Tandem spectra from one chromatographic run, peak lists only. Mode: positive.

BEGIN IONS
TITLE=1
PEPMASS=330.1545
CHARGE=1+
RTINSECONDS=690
207.0395 999
313.1725 351
186.0941 307
312.2278 296
268.1539 248
269.1224 103
311.1386 102
295.0653 96
255.0495 74
272.0945 70
253.1379 53
198.0524 51
258.0844 49
298.1157 49
137.0316 49
302.2923 47
124.1284 45
225.1218 43
205.1523 42
244.9538 40
273.2118 34
145.8214 34
145.0082 32
321.1631 29
320.2768 29
188.0823 28
252.1753 28
274.1846 27
END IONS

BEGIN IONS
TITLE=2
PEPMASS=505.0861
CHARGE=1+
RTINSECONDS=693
400.9843 999
149.0450 270
418.9951 254
385.1780 94
147.0655 77
371.1638 47
505.0810 39
167.0555 39
133.0860 37
326.9671 30
344.9741 27
281.0503 22
329.2416 21
343.1340 21
472.4290 21
123.1165 20
END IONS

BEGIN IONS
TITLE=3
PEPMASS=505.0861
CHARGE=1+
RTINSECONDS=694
488.9623 999
496.7561 206
487.3596 102
486.4638 41
400.8835 40
445.1953 32
370.7881 20
END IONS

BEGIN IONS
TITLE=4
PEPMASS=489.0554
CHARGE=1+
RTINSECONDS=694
400.9846 999
418.9951 299
149.0450 196
317.1062 73
335.1166 67
489.0556 52
147.0658 49
204.9810 37
167.0554 21
END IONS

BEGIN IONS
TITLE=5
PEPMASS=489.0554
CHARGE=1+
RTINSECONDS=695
400.9216 999
471.4060 168
377.0368 122
317.1653 66
418.8307 64
429.1416 31
470.3930 27
453.3030 23
END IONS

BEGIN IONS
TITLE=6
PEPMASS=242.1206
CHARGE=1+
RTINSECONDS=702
224.1053 999
225.1024 597
182.1337 508
183.0872 256
223.1081 229
98.0621 188
200.1105 154
210.1902 114
121.1471 106
214.2276 101
150.1214 100
115.0329 79
141.1097 79
167.0588 79
196.1276 71
195.1945 68
152.1849 54
226.1064 54
185.8754 52
88.1105 50
205.1595 47
100.1164 44
201.0228 43
111.0401 39
109.1251 32
170.0190 31
142.0877 31
159.1023 30
END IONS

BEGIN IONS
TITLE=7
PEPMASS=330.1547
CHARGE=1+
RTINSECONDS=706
207.0583 999
186.0250 352
313.1324 280
268.2107 191
312.1656 151
145.1011 142
269.2983 119
272.0999 115
256.1030 81
187.0248 77
254.2186 60
258.1848 57
311.1970 51
295.0725 49
253.0945 48
270.2021 43
197.9933 41
271.0325 38
124.0915 38
288.2777 36
72.9614 35
182.0993 34
136.9170 34
195.1339 32
229.8139 31
267.0391 30
315.1748 29
207.8530 26
END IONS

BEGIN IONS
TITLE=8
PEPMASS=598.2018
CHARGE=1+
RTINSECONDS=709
237.0795 999
281.0512 895
415.0369 808
299.0617 667
327.0931 521
149.0449 427
163.0606 418
341.0177 275
311.0981 212
359.0287 204
503.1081 159
221.0845 134
344.9763 131
147.0657 100
326.9660 88
355.0697 85
253.0743 83
181.0714 77
429.0892 74
317.1786 62
167.0556 60
239.0950 47
225.0428 33
371.0659 30
241.0384 29
445.0851 23
319.1965 22
END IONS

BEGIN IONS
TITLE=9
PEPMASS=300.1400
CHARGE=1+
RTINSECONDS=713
282.1056 999
283.1389 759
255.1229 310
167.1020 176
256.2471 168
200.1269 167
224.1599 161
265.1604 146
240.1457 126
124.0603 112
272.2427 111
259.0227 107
223.2674 83
242.2712 77
154.0207 64
219.0214 62
218.0361 58
253.9648 58
221.9972 53
162.9801 53
151.0821 52
142.9537 48
264.1337 47
193.1694 46
137.9444 44
236.0719 43
266.1236 39
240.8756 39
END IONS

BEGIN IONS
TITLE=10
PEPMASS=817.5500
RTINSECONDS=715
576.1366 999
632.2493 703
631.5666 128
688.1616 126
219.0449 96
800.5073 52
574.7120 28
END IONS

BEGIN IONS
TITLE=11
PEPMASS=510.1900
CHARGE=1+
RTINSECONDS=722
237.0797 999
239.0762 769
238.0804 318
223.0522 43
313.0967 30
453.1236 22
END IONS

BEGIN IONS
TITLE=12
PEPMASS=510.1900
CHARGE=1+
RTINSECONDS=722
461.0584 999
237.0367 167
239.0071 160
238.0377 84
460.2318 70
END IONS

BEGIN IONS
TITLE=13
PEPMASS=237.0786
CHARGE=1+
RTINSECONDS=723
219.2202 999
159.0526 805
179.0546 602
109.1448 354
173.1434 295
127.0595 256
181.2287 211
218.1626 198
191.1997 179
189.2119 142
207.1079 137
149.1031 117
163.9072 101
131.0857 76
175.1887 51
209.1781 42
END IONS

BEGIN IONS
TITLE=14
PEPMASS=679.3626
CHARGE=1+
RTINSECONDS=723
662.5362 999
623.4157 613
591.4568 493
309.2958 412
621.5820 376
604.6007 314
417.3508 307
661.4337 277
283.1227 240
573.4098 228
620.1122 213
299.2371 212
631.4917 211
635.1349 201
263.2125 200
568.2037 195
574.2988 185
585.6566 185
381.7104 177
558.3996 175
616.8654 172
199.1052 155
605.6412 150
304.1567 147
495.2683 142
433.3991 138
389.3972 134
647.3890 132
END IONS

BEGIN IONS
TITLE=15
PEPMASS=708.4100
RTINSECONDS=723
621.3399 999
691.4742 195
623.4009 186
690.5740 167
184.1675 134
648.4910 102
620.6801 83
590.5066 81
185.0319 81
676.7452 74
649.3572 72
650.2474 71
672.2671 71
702.9644 68
323.2191 56
437.3693 46
352.2773 44
588.3937 42
504.2968 42
180.1865 42
610.4343 40
634.2819 40
314.3575 40
378.1937 38
429.3651 35
348.1358 35
647.3234 34
572.1265 32
END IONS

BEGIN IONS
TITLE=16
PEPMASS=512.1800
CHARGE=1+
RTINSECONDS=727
463.0458 999
238.9951 182
462.1536 101
238.0697 68
237.0191 68
240.9986 61
240.0120 51
313.1078 28
315.1052 26
461.0644 24
END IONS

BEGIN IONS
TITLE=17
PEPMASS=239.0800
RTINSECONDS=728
133.0586 999
181.1494 734
221.1980 731
197.2221 509
150.9460 370
209.0277 354
203.1847 229
168.8629 137
199.0121 120
108.9736 116
88.0032 102
99.1094 94
156.8233 89
224.2121 78
179.2060 64
124.0554 54
END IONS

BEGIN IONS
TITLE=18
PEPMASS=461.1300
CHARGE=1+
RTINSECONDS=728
237.0798 999
239.0764 832
238.0804 353
163.0607 267
357.0681 191
221.0844 106
165.0573 95
223.0809 85
149.0450 68
283.0494 66
181.0717 47
301.0597 47
281.0512 43
222.0857 39
287.0069 38
164.0596 31
373.0616 30
241.0913 29
356.0717 26
151.0417 25
461.1338 24
355.0711 23
END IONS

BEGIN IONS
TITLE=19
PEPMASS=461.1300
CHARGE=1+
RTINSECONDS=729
237.0462 999
239.0504 984
238.0753 438
163.0124 51
357.1400 32
165.1318 24
164.0425 21
END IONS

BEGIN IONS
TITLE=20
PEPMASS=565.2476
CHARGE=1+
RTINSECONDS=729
104.1070 999
184.0736 228
509.1863 176
279.1146 119
223.0524 119
565.2488 104
271.2060 95
453.1232 89
215.1432 73
105.1102 46
335.1772 41
124.9999 39
377.0905 27
159.0802 21
END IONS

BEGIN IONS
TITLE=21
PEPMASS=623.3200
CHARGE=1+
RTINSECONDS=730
623.3179 999
434.1575 432
433.1550 264
435.1600 118
147.1170 59
244.9981 49
377.0915 40
378.0952 32
148.1205 29
296.1133 22
295.1085 19
321.0297 19
239.0474 18
510.1909 16
566.2575 16
279.1144 16
322.0306 15
189.1640 14
272.2105 14
216.1463 14
511.1902 13
224.0556 13
271.2066 13
END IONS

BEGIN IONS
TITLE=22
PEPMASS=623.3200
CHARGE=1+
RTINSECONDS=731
567.2162 999
511.1747 373
566.2458 303
434.1241 236
510.1732 210
433.1631 147
336.1798 105
337.1628 95
272.2115 75
335.1886 66
435.1751 59
565.3376 51
509.1607 50
271.2004 48
273.2830 48
242.1735 46
280.1339 46
454.1071 42
243.1786 41
241.2249 40
279.1137 39
455.1516 34
216.1641 33
215.1167 30
159.0910 25
281.1095 21
377.0492 21
378.1490 20
END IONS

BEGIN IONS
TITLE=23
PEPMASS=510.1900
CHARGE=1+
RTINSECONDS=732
461.0327 999
237.0448 182
239.0248 177
460.1026 80
238.0440 70
313.1499 36
END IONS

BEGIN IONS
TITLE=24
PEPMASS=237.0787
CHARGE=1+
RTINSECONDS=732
179.1581 999
219.1568 821
195.1270 629
105.1162 426
162.9457 304
208.9722 252
181.1674 238
177.2126 201
123.0996 114
192.9571 105
95.1217 91
173.1792 82
107.0352 77
134.0170 60
125.0413 43
END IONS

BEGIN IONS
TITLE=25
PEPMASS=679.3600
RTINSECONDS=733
662.5121 999
661.5858 868
623.4380 453
473.4770 206
670.1785 166
619.4501 165
594.3815 142
605.5152 141
184.1070 132
621.4431 124
433.3459 123
643.7503 122
456.4415 114
660.4712 113
507.1586 110
565.2768 105
543.2762 99
575.3017 98
176.7904 96
353.0257 93
642.8121 83
291.2051 82
549.2668 81
450.3803 81
260.1876 76
622.3704 76
371.1763 75
491.3752 74
END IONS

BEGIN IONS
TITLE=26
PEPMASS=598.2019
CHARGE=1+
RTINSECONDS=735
327.0935 999
237.0797 879
281.0515 676
415.0374 534
299.0621 439
149.0451 295
253.0746 270
163.0607 250
341.0183 183
311.0985 152
359.0291 128
355.0705 113
503.1079 98
221.0847 93
344.9766 87
147.0659 84
429.0901 72
317.1786 71
181.0712 37
241.0376 35
326.9690 34
225.0430 33
167.0558 32
319.1946 25
239.0950 22
313.0762 22
END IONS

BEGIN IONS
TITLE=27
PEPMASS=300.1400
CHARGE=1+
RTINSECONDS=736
283.2183 999
282.1961 338
255.1749 242
214.8982 171
180.1208 159
163.0782 135
213.1079 116
139.0655 111
247.2720 87
229.2596 85
265.1736 79
188.2201 79
214.0686 74
242.1934 73
285.1956 71
141.0463 56
268.1357 49
138.1051 46
261.8170 44
183.1673 43
143.0328 40
146.9558 38
127.1591 36
227.2892 35
240.2318 32
195.1810 30
269.2802 28
112.9747 28
END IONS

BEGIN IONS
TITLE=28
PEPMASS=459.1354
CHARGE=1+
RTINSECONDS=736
237.0796 999
163.0606 190
355.0703 116
221.0846 102
403.2025 72
281.0514 56
149.0448 51
285.0099 41
299.0624 41
239.0952 33
181.0715 32
402.2284 25
END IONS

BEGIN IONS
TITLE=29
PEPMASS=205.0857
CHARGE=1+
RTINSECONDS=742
205.0862 999
104.0706 61
END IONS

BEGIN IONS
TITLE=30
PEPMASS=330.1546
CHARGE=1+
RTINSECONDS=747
207.0195 999
186.0560 378
313.1080 250
268.2647 220
272.2000 141
312.1046 121
256.3157 109
145.0105 92
270.0655 82
294.1504 80
295.1469 75
183.0444 69
269.2490 68
321.2244 57
255.2267 52
254.1642 51
187.0408 47
188.2438 42
122.1037 40
208.1751 40
296.1706 39
96.9932 36
290.0155 33
267.1569 33
107.9502 33
165.1744 30
271.2036 28
169.0746 28
END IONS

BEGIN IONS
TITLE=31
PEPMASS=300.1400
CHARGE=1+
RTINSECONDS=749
283.1166 999
282.1899 264
200.1165 192
237.1614 167
167.9580 116
192.0714 106
207.2483 102
240.2863 96
258.0431 85
122.9768 77
205.2195 75
266.1538 65
212.1372 63
208.1722 62
112.0063 58
241.0201 56
176.2244 55
194.1614 54
101.0835 51
227.9381 50
198.9905 48
110.1065 48
100.0081 42
273.2790 30
267.2582 30
186.1401 30
214.1503 28
268.0782 27
END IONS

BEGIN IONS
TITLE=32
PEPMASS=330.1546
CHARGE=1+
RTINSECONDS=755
207.0581 999
313.1881 366
268.3272 238
185.9745 181
272.1825 153
256.2767 126
312.3077 95
245.1229 62
145.1365 55
301.1456 52
181.0776 46
266.7134 46
289.1248 43
182.0286 43
253.1494 43
284.2858 41
155.9951 40
169.0986 39
258.1128 37
123.0461 36
255.2815 34
321.0953 34
97.0118 34
288.0934 34
295.3073 33
107.9078 30
231.0322 29
176.1946 28
END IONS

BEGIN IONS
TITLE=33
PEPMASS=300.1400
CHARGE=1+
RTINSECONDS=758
283.2013 999
282.2643 870
168.0925 315
265.2650 265
242.1575 200
244.9942 194
98.0199 189
277.2209 178
141.1749 173
258.1859 151
142.0998 151
177.1519 110
230.1548 100
205.0564 92
203.1139 89
201.9686 87
268.2853 84
163.1425 82
283.9562 80
97.0149 78
209.1515 72
184.0634 64
225.1350 62
96.1135 59
280.8493 54
145.0121 54
252.9616 51
195.0086 44
END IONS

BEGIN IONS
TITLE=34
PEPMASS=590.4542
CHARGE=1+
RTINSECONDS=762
573.3091 999
572.2878 521
504.9623 105
530.4815 97
532.3333 89
498.4203 54
184.1516 49
473.2503 41
528.1996 41
554.2377 40
505.8322 38
501.6046 37
531.2610 36
533.2678 33
529.7462 32
460.1673 31
361.2762 31
513.1382 30
573.9902 30
581.8983 28
469.7893 27
455.1973 26
546.5157 26
488.3714 26
274.0451 25
427.3701 25
181.0726 24
122.9248 23
END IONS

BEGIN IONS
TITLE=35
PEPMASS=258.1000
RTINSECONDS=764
241.1153 999
240.2150 763
199.0950 240
223.2077 123
165.0139 106
193.9375 106
186.0142 92
190.0012 87
197.0787 69
226.2776 66
110.9928 66
92.0083 58
229.2395 50
116.9065 46
143.1380 46
188.0258 41
205.1542 40
242.2395 40
237.2039 31
156.1172 28
201.1992 28
179.1252 22
END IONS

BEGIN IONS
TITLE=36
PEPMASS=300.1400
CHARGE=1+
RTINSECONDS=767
283.1950 999
168.1222 441
240.0212 205
245.1015 171
276.9176 153
211.9999 145
254.2878 135
162.1823 126
265.2528 125
125.0837 102
83.0694 100
284.7958 99
179.1745 87
133.0904 87
201.1798 83
223.0437 81
256.1885 68
222.2110 63
114.0556 56
152.1820 53
198.1450 43
143.1081 38
125.9974 33
202.1053 29
260.1023 27
269.1640 25
END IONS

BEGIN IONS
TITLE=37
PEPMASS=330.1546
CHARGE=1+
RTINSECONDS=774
207.0544 999
313.0613 271
186.0097 236
268.2451 222
312.2049 139
269.2534 135
270.3127 90
144.9368 87
271.0872 82
258.0753 79
272.0655 79
295.1483 60
311.2397 54
256.1480 54
182.1682 52
175.1552 49
165.0086 40
187.2177 35
197.0823 33
252.0825 33
217.0460 31
244.9895 31
316.1813 27
286.0458 26
284.1902 26
254.1368 25
221.2298 24
200.0141 24
END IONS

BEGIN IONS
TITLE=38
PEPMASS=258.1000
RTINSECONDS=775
241.2314 999
199.0886 300
198.2091 183
216.2428 164
199.9733 151
230.1010 134
186.0733 134
221.1953 76
180.1894 65
168.0752 56
137.1011 50
106.1378 45
202.2209 43
227.2156 42
185.1440 39
163.1653 33
173.9105 28
180.8597 27
176.9912 21
END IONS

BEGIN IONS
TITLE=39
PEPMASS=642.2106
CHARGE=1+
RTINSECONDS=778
355.0703 999
237.0796 492
281.0517 263
285.0096 243
299.0619 189
359.0298 188
223.0644 143
341.0156 92
429.0847 83
266.9988 60
371.0988 54
243.8291 53
432.6647 47
275.3099 44
216.0331 42
164.8522 40
386.3142 40
601.9211 40
234.2045 39
END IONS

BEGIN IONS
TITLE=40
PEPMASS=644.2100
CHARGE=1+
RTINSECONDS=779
595.1714 999
373.0948 452
357.0647 419
355.1585 366
447.0894 304
594.2442 260
371.0348 227
356.1610 213
372.1679 189
609.2598 170
446.0078 118
445.1213 112
224.1747 85
223.1051 80
225.0637 62
579.2211 60
626.3636 55
431.1380 39
608.4053 33
207.0743 28
578.5419 24
592.6738 24
627.5586 21
END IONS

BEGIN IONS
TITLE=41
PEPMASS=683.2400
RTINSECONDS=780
664.7115 999
665.7031 656
371.0205 452
553.2805 411
647.4080 409
598.1347 393
444.9244 319
453.1942 309
656.5597 301
512.9880 249
666.5110 246
499.3650 226
655.8879 213
635.5392 203
638.9424 201
459.4981 189
626.5950 182
535.9463 180
540.6649 180
382.2843 179
630.8861 179
642.8478 174
494.3528 169
546.9831 165
599.0609 159
571.2094 157
476.9701 157
638.1974 157
END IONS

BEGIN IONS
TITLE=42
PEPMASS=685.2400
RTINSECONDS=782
668.4988 999
667.6873 811
626.3624 245
599.9078 205
627.3395 188
608.2948 182
596.5770 179
666.6064 174
598.2213 171
656.4853 158
430.3746 154
283.0389 149
570.5413 142
551.7879 119
649.2216 117
463.9857 115
495.4206 106
221.1829 101
625.4678 95
373.3584 94
498.4378 93
255.1235 92
628.1918 90
515.4316 84
670.3970 80
650.4635 68
624.4948 64
485.3977 62
END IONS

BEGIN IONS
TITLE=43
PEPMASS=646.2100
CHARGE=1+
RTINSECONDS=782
596.9730 999
373.1394 292
357.0712 278
375.0677 202
359.0581 179
611.1552 158
449.0537 136
374.1277 135
358.0691 121
447.1325 87
628.5059 78
629.3433 71
371.0904 69
224.0687 67
223.1010 60
431.1326 54
372.0529 51
580.9817 50
224.9730 49
583.3121 45
448.1740 35
583.9341 34
588.3915 33
554.5196 31
355.0596 28
433.1970 25
459.2671 22
578.8682 22
END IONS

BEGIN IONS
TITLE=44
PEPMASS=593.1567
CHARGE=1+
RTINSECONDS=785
354.9283 999
584.7882 638
575.3311 476
371.0591 349
574.4047 224
557.2745 175
533.2121 135
534.6879 131
163.0264 121
576.2801 105
577.0888 96
458.6554 80
507.8887 77
407.3092 75
519.3008 69
391.3600 65
479.1516 50
532.5261 47
181.0399 43
457.0938 42
540.8882 42
535.5330 40
290.9873 39
531.2333 39
566.1519 38
556.2884 38
319.2605 35
199.0356 34
END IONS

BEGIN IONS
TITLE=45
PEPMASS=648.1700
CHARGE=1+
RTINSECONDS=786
630.4991 999
599.0884 726
358.9917 606
629.4202 582
631.4324 554
595.3256 303
449.1046 267
589.9484 253
563.2294 223
499.0917 213
163.8977 188
358.1533 184
475.6989 183
574.4456 182
377.1144 182
569.4264 180
388.2407 177
613.3018 159
515.6000 156
210.0175 153
255.0660 150
532.2346 149
434.2771 146
360.1474 141
533.6281 132
261.0582 129
517.5983 122
137.0860 120
END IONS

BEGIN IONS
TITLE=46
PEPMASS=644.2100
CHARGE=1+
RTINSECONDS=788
594.9802 999
373.0602 624
609.1193 288
357.0435 232
355.0111 186
447.0785 170
371.1253 150
356.0200 143
372.0618 136
627.1362 104
593.7056 98
445.0655 68
223.1084 65
579.0865 64
446.2013 62
224.9980 59
208.9733 53
299.0487 37
207.0931 36
597.3309 30
224.0208 27
592.3781 23
374.6548 21
316.7802 21
END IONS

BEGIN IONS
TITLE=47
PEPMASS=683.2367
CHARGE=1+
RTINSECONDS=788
598.1449 999
666.7638 983
665.4394 896
625.4571 879
623.3596 784
664.6583 465
334.8271 431
609.4988 417
381.1908 409
624.6533 345
647.0903 340
656.3599 339
674.6099 311
645.8486 307
383.3371 297
493.3022 292
595.6093 288
475.2405 282
412.4393 281
254.0519 279
558.4359 273
360.1807 232
587.3119 230
367.2218 227
649.3466 198
413.2149 196
483.2776 195
326.1659 194
END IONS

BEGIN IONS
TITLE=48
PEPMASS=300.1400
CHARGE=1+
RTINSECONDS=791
283.2371 999
282.2945 542
240.1374 446
256.0876 387
168.0978 357
212.1578 348
223.1309 314
215.1075 307
254.2924 267
253.2776 187
117.1557 143
284.1839 134
153.0728 121
126.9347 103
251.9862 100
199.9426 96
238.1630 74
244.1353 68
159.0610 56
175.1817 51
END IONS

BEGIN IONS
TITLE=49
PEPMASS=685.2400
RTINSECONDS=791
668.5050 999
667.4376 395
625.2633 190
599.5632 189
656.4266 182
430.0487 172
627.2473 144
600.8868 123
646.9937 100
570.4172 86
555.3135 85
649.0108 82
355.9871 74
179.1033 74
309.1016 74
676.6042 72
495.3498 70
658.2332 69
371.2100 67
579.3647 66
633.4103 66
435.1321 65
454.9034 64
386.2664 64
500.1302 63
543.0329 63
666.5657 61
451.2259 59
END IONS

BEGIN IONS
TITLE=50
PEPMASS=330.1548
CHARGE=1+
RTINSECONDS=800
207.0876 999
312.1239 225
313.2512 224
185.9735 204
268.1906 145
257.9719 113
270.2075 102
269.3133 88
272.2578 77
240.0055 68
295.0922 53
271.2021 52
145.1353 51
213.1352 42
187.0540 36
288.0832 35
294.2000 35
165.0905 34
245.0180 33
216.8494 31
139.0330 29
235.1659 28
168.1515 28
215.0735 27
255.2596 27
301.2369 26
274.1749 24
233.8678 23
END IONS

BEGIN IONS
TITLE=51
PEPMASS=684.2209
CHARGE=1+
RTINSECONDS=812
578.9525 999
667.1818 427
634.8776 357
561.1047 197
598.9402 141
562.9507 133
665.7282 129
569.3348 120
429.0659 116
326.9958 109
283.0372 72
625.8510 62
505.0262 61
371.1513 59
415.2034 58
547.9287 49
635.6473 48
355.1098 47
633.6656 46
621.6906 40
623.6843 39
357.0410 39
383.4378 36
667.8706 34
577.3951 33
459.2482 32
340.9753 32
489.0616 30
END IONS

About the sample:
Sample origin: Homo sapiens
MS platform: LTQ Velos ETD
Preparation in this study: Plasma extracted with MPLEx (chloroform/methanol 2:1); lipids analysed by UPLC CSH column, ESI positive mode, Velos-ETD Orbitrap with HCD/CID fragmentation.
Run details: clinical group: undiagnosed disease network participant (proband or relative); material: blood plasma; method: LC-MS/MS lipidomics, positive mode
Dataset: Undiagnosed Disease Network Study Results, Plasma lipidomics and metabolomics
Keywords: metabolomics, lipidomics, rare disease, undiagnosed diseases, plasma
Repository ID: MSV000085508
